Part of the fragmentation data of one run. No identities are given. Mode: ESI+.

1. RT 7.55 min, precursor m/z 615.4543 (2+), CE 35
m/z 740.461(18); 598.458(9); 472.787(13); 385.369(16); 353.216(10); 341.342(19); 265.165(10); 243.151(14); 221.138(40); 199.125(15); 177.112(52); 173.459(100); 133.086(85); 117.091(19)

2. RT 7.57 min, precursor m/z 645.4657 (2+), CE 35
m/z 1052.761(8); 828.516(8); 784.488(10); 357.337(13); 353.217(8); 313.310(14); 309.190(10); 243.151(10); 221.138(25); 199.125(13); 177.112(47); 173.458(45); 133.086(100); 117.091(16)

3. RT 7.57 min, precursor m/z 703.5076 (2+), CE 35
m/z 1081.791(10); 916.565(10); 695.492(7); 309.190(8); 283.175(8); 243.151(10); 221.138(12); 199.125(11); 184.073(10); 177.112(43); 173.459(58); 134.089(8); 133.086(100); 131.070(11)

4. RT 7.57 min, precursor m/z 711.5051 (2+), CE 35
m/z 1185.857(9); 1096.786(10); 917.572(12); 711.506(12); 703.494(9); 357.337(10); 353.217(9); 313.310(11); 221.138(15); 199.125(17); 177.112(42); 175.096(10); 173.459(83); 133.086(100)

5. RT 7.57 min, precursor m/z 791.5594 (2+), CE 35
m/z 1257.908(10); 774.565(9); 548.472(9); 385.369(9); 353.216(9); 341.342(23); 265.164(11); 221.138(28); 199.125(13); 177.112(56); 173.464(51); 173.454(18); 134.089(10); 133.086(100)

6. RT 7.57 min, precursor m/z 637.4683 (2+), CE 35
m/z 1037.776(10); 784.479(8); 741.468(11); 629.455(10); 353.217(11); 341.340(8); 221.138(14); 177.112(37); 173.460(42); 147.365(10); 147.355(16); 134.089(9); 133.086(100); 117.091(11)

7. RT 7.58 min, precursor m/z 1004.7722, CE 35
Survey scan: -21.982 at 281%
m/z 1004.774(100); 995.443(17); 625.083(17); 615.497(47); 545.389(16); 493.387(30); 404.264(15); 277.216(40); 179.142(17); 166.135(14); 160.094(14); 153.191(12); 135.116(19); 133.086(28)

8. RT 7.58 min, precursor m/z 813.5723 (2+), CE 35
m/z 1388.968(29); 1137.704(20); 813.579(81); 805.559(30); 805.055(26); 385.367(28); 342.345(20); 341.341(54); 221.138(41); 199.125(23); 184.073(46); 177.112(99); 173.464(100); 173.455(59)

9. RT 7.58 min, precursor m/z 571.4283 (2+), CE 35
m/z 904.691(13); 591.359(11); 554.434(24); 371.228(11); 353.217(8); 341.341(9); 265.164(8); 221.138(30); 177.112(37); 173.461(35); 147.363(14); 147.352(14); 133.086(100); 117.091(14)

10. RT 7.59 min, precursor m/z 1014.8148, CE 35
m/z 950.348(72); 769.878(73); 755.620(91); 713.524(68); 643.971(68); 613.480(76); 603.533(70); 589.482(94); 575.501(100); 475.101(69); 467.374(90); 352.877(65); 345.208(65); 313.272(74)

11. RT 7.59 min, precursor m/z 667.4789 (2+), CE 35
m/z 1141.824(12); 965.721(11); 872.536(15); 667.480(12); 357.336(13); 313.310(16); 265.164(15); 221.138(30); 199.125(26); 177.112(59); 173.466(45); 173.456(71); 133.086(100); 131.070(12)

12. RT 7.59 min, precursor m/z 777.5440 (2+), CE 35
m/z 1053.765(10); 1005.622(9); 353.217(9); 313.309(12); 309.191(15); 265.164(12); 221.138(32); 177.112(39); 173.464(29); 173.455(15); 147.377(10); 147.367(12); 147.357(22); 133.086(100)

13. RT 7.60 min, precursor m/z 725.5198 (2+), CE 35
m/z 1211.313(11); 725.511(16); 400.753(11); 382.096(11); 352.984(11); 283.175(10); 221.138(25); 204.312(10); 199.124(12); 177.112(24); 173.463(100); 173.454(19); 133.086(62); 131.070(11)

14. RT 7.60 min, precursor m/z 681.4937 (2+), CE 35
m/z 1169.854(16); 618.869(10); 552.332(12); 436.760(11); 362.791(10); 341.341(17); 221.138(23); 199.125(18); 184.231(10); 177.112(56); 173.463(100); 173.454(29); 134.089(10); 133.086(97)

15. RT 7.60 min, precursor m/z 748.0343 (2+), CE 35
m/z 787.603(8); 748.036(10); 730.337(10); 634.605(10); 573.506(9); 412.472(8); 341.342(10); 265.164(16); 221.138(8); 184.073(15); 177.112(31); 173.462(100); 134.089(8); 133.086(84)

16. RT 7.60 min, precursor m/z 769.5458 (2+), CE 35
m/z 1441.313(18); 1340.325(22); 1208.890(21); 705.127(18); 657.499(19); 221.138(31); 177.111(39); 173.465(60); 173.455(58); 147.379(19); 147.370(18); 147.359(50); 147.349(24); 133.086(100)

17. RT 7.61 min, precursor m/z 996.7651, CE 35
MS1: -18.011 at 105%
m/z 996.752(100); 895.376(23); 640.131(21); 591.497(33); 516.654(20); 467.372(27); 428.117(22); 403.114(20); 279.231(22); 277.216(27); 261.221(26); 155.106(19); 149.132(22); 109.101(35)

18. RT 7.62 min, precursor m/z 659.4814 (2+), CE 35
m/z 1037.781(7); 828.516(8); 642.487(8); 385.367(9); 341.341(13); 309.190(7); 243.151(8); 221.138(26); 199.125(10); 177.112(45); 173.457(18); 147.362(10); 133.086(100); 117.091(14)

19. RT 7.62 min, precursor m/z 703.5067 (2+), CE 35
m/z 1193.719(10); 1099.447(11); 1045.264(10); 595.400(10); 583.754(11); 452.285(10); 431.606(10); 309.190(14); 247.332(9); 221.138(17); 199.125(13); 177.112(38); 173.458(100); 133.086(96)

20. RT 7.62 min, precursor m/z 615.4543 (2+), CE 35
m/z 1072.414(13); 723.440(14); 679.416(13); 666.023(13); 598.463(19); 453.631(13); 353.219(13); 309.191(17); 221.138(26); 199.125(13); 177.112(62); 173.463(100); 133.086(92); 117.091(22)

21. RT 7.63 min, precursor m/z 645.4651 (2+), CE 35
m/z 1080.627(9); 916.572(12); 886.668(9); 515.495(10); 357.338(9); 313.309(13); 309.192(11); 221.138(20); 192.207(8); 177.112(35); 173.460(100); 134.089(9); 133.086(83); 117.091(10)

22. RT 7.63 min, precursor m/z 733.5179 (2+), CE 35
m/z 1317.916(12); 1180.910(10); 1141.818(22); 916.575(13); 793.863(10); 724.998(11); 539.314(10); 313.311(14); 221.138(41); 199.125(13); 184.073(42); 177.112(61); 173.458(70); 133.086(100)

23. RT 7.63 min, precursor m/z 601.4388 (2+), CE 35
m/z 1000.747(8); 965.717(10); 828.516(10); 784.496(9); 740.461(8); 584.448(8); 313.311(7); 221.138(22); 199.124(10); 177.112(31); 173.461(100); 134.089(7); 133.086(63); 117.091(8)

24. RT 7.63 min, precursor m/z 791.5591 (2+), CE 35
m/z 1389.988(10); 1301.943(11); 1136.696(8); 1048.641(10); 791.563(23); 385.368(13); 353.217(13); 341.342(9); 309.190(12); 221.138(27); 177.112(58); 173.464(49); 173.454(17); 133.086(100)

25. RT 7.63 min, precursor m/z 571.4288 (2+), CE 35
m/z 679.410(11); 635.384(13); 554.433(13); 428.263(16); 372.232(10); 371.229(10); 283.175(9); 243.153(9); 221.138(31); 199.125(12); 177.112(52); 173.459(95); 133.086(100); 117.091(14)

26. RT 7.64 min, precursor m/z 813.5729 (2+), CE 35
m/z 1257.896(15); 1048.647(15); 1004.620(17); 813.579(72); 385.368(19); 353.217(16); 341.341(27); 309.190(22); 265.165(23); 221.138(49); 184.073(59); 177.112(100); 173.464(61); 173.455(34)

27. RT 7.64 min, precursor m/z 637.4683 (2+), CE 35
m/z 1081.799(12); 1037.772(10); 949.721(9); 917.569(9); 768.465(9); 342.345(10); 221.640(10); 221.138(26); 178.115(9); 177.112(51); 173.461(51); 134.089(10); 133.086(100); 117.091(16)

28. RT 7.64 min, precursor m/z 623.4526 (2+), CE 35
m/z 1096.782(8); 964.709(9); 357.336(9); 313.310(10); 309.190(10); 243.151(8); 221.138(29); 199.125(14); 177.112(51); 173.461(34); 147.362(9); 147.353(8); 133.086(100); 117.091(15)

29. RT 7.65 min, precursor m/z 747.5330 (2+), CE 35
m/z 1257.912(9); 1212.880(9); 960.599(10); 916.566(12); 385.368(9); 341.341(9); 265.164(14); 221.138(16); 199.125(15); 184.073(33); 177.112(48); 173.461(100); 133.086(91); 131.070(8)

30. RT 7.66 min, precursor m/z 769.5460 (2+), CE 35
m/z 1213.888(10); 1004.628(10); 960.593(10); 899.549(10); 761.535(11); 761.032(12); 397.242(10); 353.214(10); 341.343(13); 221.138(24); 177.112(51); 173.467(12); 173.458(82); 133.086(100)

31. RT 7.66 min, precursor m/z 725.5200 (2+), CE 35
m/z 717.507(21); 490.769(12); 341.340(14); 287.192(12); 241.733(12); 221.138(16); 177.112(48); 173.465(42); 173.455(32); 147.373(17); 147.363(29); 147.353(21); 147.343(13); 133.086(100)

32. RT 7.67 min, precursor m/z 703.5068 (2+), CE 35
m/z 1081.801(13); 872.537(12); 695.495(13); 694.991(16); 385.368(12); 341.341(19); 265.165(13); 243.151(13); 221.138(38); 207.638(12); 199.125(12); 177.112(42); 173.459(71); 133.086(100)

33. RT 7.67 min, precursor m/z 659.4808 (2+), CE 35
m/z 1191.064(8); 900.586(8); 532.598(8); 448.885(10); 355.598(8); 341.342(10); 277.380(8); 241.908(8); 221.138(18); 199.125(8); 177.112(27); 173.461(85); 133.086(100); 117.091(9)

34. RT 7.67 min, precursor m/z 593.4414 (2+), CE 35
m/z 1094.656(10); 949.720(13); 944.666(9); 740.461(14); 577.630(10); 565.215(9); 450.275(15); 286.069(9); 221.138(31); 177.112(41); 173.460(100); 134.089(10); 133.086(94); 117.091(14)

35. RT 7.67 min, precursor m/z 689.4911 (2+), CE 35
m/z 1097.795(10); 548.538(13); 357.337(14); 313.309(14); 309.190(11); 265.165(11); 221.138(23); 177.112(62); 173.466(21); 173.456(31); 147.366(14); 147.357(21); 147.346(10); 133.086(100)

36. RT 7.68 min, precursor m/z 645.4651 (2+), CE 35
m/z 1096.786(10); 1009.737(8); 811.487(10); 357.336(10); 313.309(16); 309.191(14); 273.677(9); 243.151(9); 221.138(20); 199.126(9); 177.112(52); 173.462(67); 133.086(100); 117.091(9)

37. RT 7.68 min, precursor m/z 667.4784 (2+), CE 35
m/z 1324.662(11); 1052.760(12); 1038.693(11); 872.542(13); 621.347(11); 540.083(11); 367.502(10); 283.173(12); 221.137(12); 217.094(12); 177.112(46); 173.466(27); 173.457(100); 133.086(87)

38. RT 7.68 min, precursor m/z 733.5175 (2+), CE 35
m/z 1004.620(7); 960.596(8); 725.003(13); 637.380(8); 357.336(9); 313.310(9); 221.138(19); 184.073(32); 177.112(37); 175.096(10); 173.463(90); 173.453(14); 155.099(7); 133.086(100)

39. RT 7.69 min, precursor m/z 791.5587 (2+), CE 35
m/z 1495.052(8); 1256.897(9); 943.576(8); 783.548(8); 770.635(9); 385.368(11); 341.341(18); 309.191(9); 265.164(13); 221.138(26); 199.125(9); 177.112(38); 173.463(100); 133.086(98)

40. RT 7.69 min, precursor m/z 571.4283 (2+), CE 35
m/z 949.723(9); 723.438(11); 591.354(10); 554.434(19); 428.763(9); 372.232(17); 353.216(11); 341.341(11); 221.138(22); 199.125(19); 177.112(44); 173.465(25); 173.456(25); 133.086(100)

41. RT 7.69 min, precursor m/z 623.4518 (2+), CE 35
m/z 920.682(9); 723.435(11); 353.217(10); 313.310(17); 243.151(14); 221.138(31); 199.125(11); 177.112(56); 173.458(41); 147.368(12); 147.358(23); 147.349(12); 133.086(100); 117.091(14)

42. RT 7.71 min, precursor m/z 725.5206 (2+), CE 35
m/z 1213.882(11); 1212.868(11); 916.561(11); 725.519(16); 385.367(11); 341.341(19); 309.190(13); 221.138(32); 199.125(11); 177.112(44); 173.467(20); 173.457(85); 161.118(10); 133.086(100)

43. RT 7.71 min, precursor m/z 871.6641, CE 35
m/z 784.572(66); 742.533(63); 616.504(84); 601.519(100); 573.527(52); 570.235(53); 561.451(71); 528.248(70); 474.330(55); 369.352(54); 277.217(71); 247.839(50); 133.086(61); 109.101(52)

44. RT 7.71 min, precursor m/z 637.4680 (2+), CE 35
m/z 1037.773(9); 828.516(11); 628.960(9); 385.367(11); 309.190(12); 283.263(16); 221.138(26); 199.125(9); 177.112(42); 173.466(15); 173.457(68); 133.085(100); 131.070(11); 117.090(13)

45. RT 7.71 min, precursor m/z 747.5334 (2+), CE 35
m/z 1080.800(11); 739.523(16); 385.368(15); 353.217(11); 341.341(15); 265.164(12); 221.138(29); 199.125(13); 184.073(17); 177.112(55); 173.460(43); 147.365(11); 147.354(16); 133.086(100)

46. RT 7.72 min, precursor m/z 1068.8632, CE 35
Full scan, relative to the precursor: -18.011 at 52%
m/z 1048.285(84); 1013.564(100); 942.799(92); 517.166(84); 469.125(77); 454.841(73); 453.813(73); 429.194(70); 409.733(85); 280.693(71); 232.766(74); 189.027(66); 133.086(88); 109.101(64)

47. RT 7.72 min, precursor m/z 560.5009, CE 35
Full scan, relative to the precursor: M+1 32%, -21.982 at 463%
m/z 560.500(100); 173.463(2)

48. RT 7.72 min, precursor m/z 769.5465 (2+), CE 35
m/z 1168.846(12); 769.549(15); 761.538(11); 341.342(18); 229.652(12); 221.138(21); 199.125(20); 177.112(62); 175.096(11); 173.461(67); 147.377(15); 147.356(32); 147.346(12); 133.086(100)

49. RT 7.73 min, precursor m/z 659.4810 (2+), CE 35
m/z 1124.824(9); 1081.788(11); 1080.787(11); 992.750(10); 856.282(9); 723.437(9); 341.340(11); 298.279(9); 221.138(21); 199.126(10); 177.112(36); 173.461(100); 133.086(79); 117.091(12)

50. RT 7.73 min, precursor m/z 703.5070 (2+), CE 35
m/z 1257.928(11); 829.591(8); 508.000(9); 442.952(9); 437.085(9); 307.770(9); 304.595(9); 243.440(9); 223.110(8); 221.138(22); 184.072(9); 177.112(38); 173.461(99); 133.086(100)

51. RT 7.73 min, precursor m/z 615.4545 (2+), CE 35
m/z 992.747(13); 787.400(11); 598.465(14); 492.889(11); 341.341(14); 265.164(11); 256.032(10); 243.151(18); 221.138(18); 199.125(14); 177.112(48); 173.465(50); 173.455(39); 133.086(100)

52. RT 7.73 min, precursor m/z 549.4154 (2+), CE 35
m/z 824.621(15); 723.439(16); 591.356(14); 483.608(15); 406.249(28); 221.138(23); 199.126(20); 177.112(58); 173.463(71); 147.367(16); 147.357(47); 147.347(18); 147.338(18); 133.086(100)

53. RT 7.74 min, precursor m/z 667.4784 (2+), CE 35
m/z 1097.793(12); 659.465(13); 357.337(12); 313.310(12); 311.294(28); 309.190(10); 283.263(20); 221.640(15); 221.138(30); 199.125(11); 177.112(51); 173.463(72); 173.454(22); 133.086(100)

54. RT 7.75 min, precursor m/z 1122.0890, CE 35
m/z 584.474(8); 583.469(13); 561.506(6); 560.501(5); 521.512(60); 520.509(65); 503.501(5); 502.496(6); 303.229(4); 283.282(4); 282.279(14); 265.272(38); 264.268(100); 252.268(8)

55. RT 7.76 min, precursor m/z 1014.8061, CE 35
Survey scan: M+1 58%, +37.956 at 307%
m/z 1014.800(100); 755.616(13); 613.481(15); 575.504(11); 491.374(10); 467.372(18); 461.813(10); 328.657(9); 315.229(8); 313.274(9); 311.074(10); 277.215(12); 242.782(9); 109.101(17)

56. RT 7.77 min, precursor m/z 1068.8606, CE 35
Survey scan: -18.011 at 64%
m/z 600.667(85); 513.241(79); 412.086(72); 339.288(100); 178.215(66); 116.080(54); 115.131(53); 106.052(52)

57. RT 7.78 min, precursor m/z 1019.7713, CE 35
m/z 1019.768(100); 735.394(6); 644.221(5); 453.979(5); 432.493(6); 431.821(5); 387.751(5); 370.810(5); 184.211(5); 156.086(5); 133.086(7); 104.993(3); 99.099(3)

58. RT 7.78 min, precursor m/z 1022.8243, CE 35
m/z 617.509(91); 569.795(84); 509.686(83); 485.364(81); 416.943(86); 328.181(75); 277.216(100); 245.769(78); 195.911(91); 190.891(69); 151.805(67); 138.855(77); 130.120(52); 109.101(75)

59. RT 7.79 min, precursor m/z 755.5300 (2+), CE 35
m/z 757.631(4); 757.556(100); 704.563(2); 698.534(3); 574.542(2); 569.452(3); 547.470(2); 503.334(6); 370.355(4); 369.351(3); 184.073(21); 173.466(4); 173.457(10); 133.085(5)

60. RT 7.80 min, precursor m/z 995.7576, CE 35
m/z 977.746(100); 907.635(80); 276.179(77); 199.125(64); 197.876(65); 141.026(62); 133.086(85); 109.101(60)

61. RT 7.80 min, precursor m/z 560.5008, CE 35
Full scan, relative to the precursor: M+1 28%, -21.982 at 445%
m/z 560.500(100); 173.460(6)

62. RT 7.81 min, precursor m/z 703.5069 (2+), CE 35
m/z 1212.873(10); 1124.813(9); 872.540(9); 828.523(10); 686.514(10); 341.343(13); 265.164(9); 221.138(20); 199.125(8); 184.073(12); 177.112(59); 173.467(13); 173.458(70); 133.086(100)

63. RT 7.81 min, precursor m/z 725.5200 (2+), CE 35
m/z 725.522(16); 691.551(26); 521.456(13); 453.321(14); 353.217(15); 341.342(18); 227.128(17); 221.138(23); 199.125(12); 177.112(44); 173.464(31); 147.362(14); 147.353(17); 133.086(100)

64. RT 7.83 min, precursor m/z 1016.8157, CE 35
m/z 1016.802(100); 1004.776(37); 851.329(39); 777.768(40); 518.622(35); 320.315(35); 313.273(31); 188.023(27); 182.206(35); 176.090(29); 175.098(29); 104.114(18); 104.006(24)

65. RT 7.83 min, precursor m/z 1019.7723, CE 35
m/z 1019.769(100); 925.475(8); 889.627(12); 815.562(13); 813.063(8); 258.039(8); 177.838(8); 164.958(7); 152.051(7); 147.929(6); 133.086(14); 114.843(5); 103.008(4)

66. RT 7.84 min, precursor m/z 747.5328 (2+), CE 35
m/z 960.589(13); 747.544(25); 385.368(18); 353.218(17); 341.342(21); 309.190(13); 243.151(19); 229.651(14); 221.138(33); 184.073(33); 177.112(53); 173.460(51); 147.356(21); 133.086(100)

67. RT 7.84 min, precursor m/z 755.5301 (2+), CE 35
m/z 757.557(100); 569.453(3); 503.335(3); 475.303(3); 370.357(2); 211.093(3); 184.073(11); 173.460(15); 133.086(4)

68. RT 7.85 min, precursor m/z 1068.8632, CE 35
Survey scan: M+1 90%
m/z 968.177(100); 462.937(84); 395.974(97); 376.328(85); 245.267(78); 181.780(59); 169.847(66); 118.871(57)

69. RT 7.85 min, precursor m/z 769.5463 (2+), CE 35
m/z 1301.940(12); 872.545(9); 769.548(17); 385.369(14); 341.341(15); 221.138(20); 177.112(47); 173.465(15); 173.456(24); 147.370(9); 147.360(16); 147.351(9); 133.086(100); 131.070(8)

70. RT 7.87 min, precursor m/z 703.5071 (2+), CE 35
m/z 1125.817(9); 1124.820(11); 1036.766(10); 695.495(12); 385.369(10); 341.342(16); 283.175(9); 265.164(11); 221.138(27); 199.125(12); 177.112(49); 173.465(23); 173.455(25); 133.086(100)

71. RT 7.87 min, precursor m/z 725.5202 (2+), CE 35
m/z 1169.856(8); 725.522(10); 717.508(13); 717.005(9); 685.433(9); 385.368(9); 353.217(9); 341.341(16); 265.165(8); 221.138(24); 177.112(45); 173.466(16); 173.456(26); 133.086(100)

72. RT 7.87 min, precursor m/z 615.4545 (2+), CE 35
m/z 992.741(14); 948.718(7); 872.540(7); 679.412(8); 598.461(9); 341.344(8); 283.174(12); 221.138(31); 199.125(8); 177.112(42); 173.464(54); 173.455(38); 133.086(100); 117.091(16)

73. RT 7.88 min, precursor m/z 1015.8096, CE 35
m/z 577.522(100); 571.603(67); 234.177(76); 204.028(63); 197.859(57); 144.909(55); 133.848(51); 129.145(47); 121.120(51); 104.048(42); 100.109(33)

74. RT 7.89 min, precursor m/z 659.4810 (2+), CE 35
m/z 1285.834(8); 992.738(8); 651.468(11); 309.190(8); 221.138(20); 199.125(15); 177.112(40); 173.463(38); 147.372(8); 147.361(17); 147.351(10); 133.086(100); 131.070(9); 117.091(14)

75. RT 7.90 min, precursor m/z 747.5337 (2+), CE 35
m/z 1345.950(8); 1256.899(9); 1168.851(7); 739.018(8); 385.369(10); 341.342(14); 221.138(23); 199.125(9); 185.077(10); 184.073(43); 177.112(55); 173.460(55); 134.089(9); 133.086(100)

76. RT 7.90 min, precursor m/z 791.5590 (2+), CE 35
m/z 1345.957(9); 1344.959(9); 1301.927(9); 1092.663(11); 783.048(12); 385.368(17); 353.217(10); 341.341(17); 221.138(38); 199.125(17); 177.112(57); 173.466(29); 173.456(44); 133.086(100)

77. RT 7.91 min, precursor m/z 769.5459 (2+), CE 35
m/z 1257.909(11); 1213.880(8); 1212.879(9); 769.546(10); 761.533(13); 472.290(8); 341.342(10); 265.165(10); 221.138(27); 199.125(14); 177.112(49); 173.467(18); 173.458(100); 133.086(83)

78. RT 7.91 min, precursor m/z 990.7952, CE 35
m/z 731.711(51); 615.497(68); 611.966(60); 599.504(80); 456.006(50); 339.289(60); 328.176(100); 277.217(69); 261.221(63); 177.112(59); 135.117(92); 133.086(97); 109.101(57); 105.070(52)

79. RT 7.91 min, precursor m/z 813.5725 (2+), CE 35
m/z 1345.965(14); 960.594(15); 805.563(20); 805.056(14); 641.511(17); 385.368(21); 353.216(17); 341.341(27); 265.164(13); 221.138(36); 184.073(35); 177.112(52); 175.096(12); 173.462(100)

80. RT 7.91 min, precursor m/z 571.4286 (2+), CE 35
m/z 928.117(13); 766.858(10); 353.985(10); 340.404(10); 325.082(9); 310.569(9); 221.138(19); 211.474(9); 210.979(9); 177.112(55); 173.467(22); 173.457(89); 133.086(100); 117.091(10)

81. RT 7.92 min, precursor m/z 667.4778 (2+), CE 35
m/z 828.514(17); 667.469(35); 611.402(18); 555.340(19); 554.336(15); 498.276(26); 357.337(14); 313.310(16); 221.138(21); 199.125(19); 177.112(53); 173.466(32); 173.456(51); 133.086(100)

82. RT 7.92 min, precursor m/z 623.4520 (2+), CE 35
m/z 1009.747(11); 882.168(10); 768.461(11); 463.995(10); 357.337(19); 353.217(14); 327.202(12); 313.310(17); 221.138(47); 207.638(10); 199.125(15); 177.112(40); 173.462(100); 133.086(86)

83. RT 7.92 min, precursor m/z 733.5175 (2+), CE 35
m/z 675.704(8); 592.536(18); 545.193(8); 313.310(10); 309.190(8); 283.174(11); 221.138(26); 184.073(48); 177.112(50); 173.458(38); 147.362(11); 147.353(19); 147.343(8); 133.086(100)

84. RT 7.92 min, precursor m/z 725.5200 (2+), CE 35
m/z 725.519(11); 717.509(17); 717.010(15); 685.435(100); 385.367(17); 353.217(12); 341.341(11); 297.314(12); 221.138(30); 199.125(15); 177.112(60); 175.096(13); 173.461(96); 133.086(98)

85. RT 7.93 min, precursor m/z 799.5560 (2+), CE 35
m/z 799.557(20); 577.517(23); 508.371(13); 468.377(19); 467.373(18); 313.309(11); 313.273(10); 221.138(21); 199.124(10); 185.077(21); 184.073(100); 177.112(43); 173.461(48); 133.086(75)

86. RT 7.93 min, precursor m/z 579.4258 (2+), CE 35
m/z 964.703(12); 784.492(10); 740.464(10); 591.361(10); 357.337(13); 313.310(11); 221.138(27); 199.125(10); 177.112(50); 173.458(44); 147.359(21); 147.349(11); 133.086(100); 117.091(10)

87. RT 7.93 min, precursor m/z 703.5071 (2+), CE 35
m/z 1213.868(10); 1080.801(11); 647.845(9); 640.545(8); 425.324(8); 385.368(11); 383.972(8); 341.341(10); 221.138(29); 199.124(8); 184.073(9); 177.112(46); 173.461(90); 133.086(100)

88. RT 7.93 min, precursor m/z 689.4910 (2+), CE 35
m/z 1097.797(11); 1014.951(12); 641.058(9); 581.293(10); 501.344(9); 353.217(14); 313.310(10); 221.138(15); 199.124(9); 178.115(13); 177.112(30); 173.461(100); 134.089(10); 133.086(72)

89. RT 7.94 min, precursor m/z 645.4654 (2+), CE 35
m/z 1009.743(12); 460.283(10); 459.281(13); 357.336(13); 353.217(12); 313.310(16); 265.163(10); 243.151(10); 221.138(18); 177.112(40); 173.465(42); 173.455(46); 133.086(100); 117.091(15)

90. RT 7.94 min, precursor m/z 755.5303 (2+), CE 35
m/z 1361.965(20); 1055.449(19); 906.192(16); 705.656(17); 688.446(32); 314.543(16); 221.138(22); 177.112(53); 173.459(100); 147.384(16); 147.365(27); 147.356(29); 147.344(18); 133.086(99)

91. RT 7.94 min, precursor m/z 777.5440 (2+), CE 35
m/z 779.573(42); 744.584(100); 575.502(27); 574.490(59); 573.489(17); 508.371(72); 507.368(44); 490.361(16); 482.355(64); 481.353(49); 228.131(22); 227.128(67); 173.463(66); 170.117(19)

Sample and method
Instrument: Obitrap ID-X Tribrid
This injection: run type: pooled QC; method: reversed-phase C18, positive ESI, lipidomics; material: Bone
Data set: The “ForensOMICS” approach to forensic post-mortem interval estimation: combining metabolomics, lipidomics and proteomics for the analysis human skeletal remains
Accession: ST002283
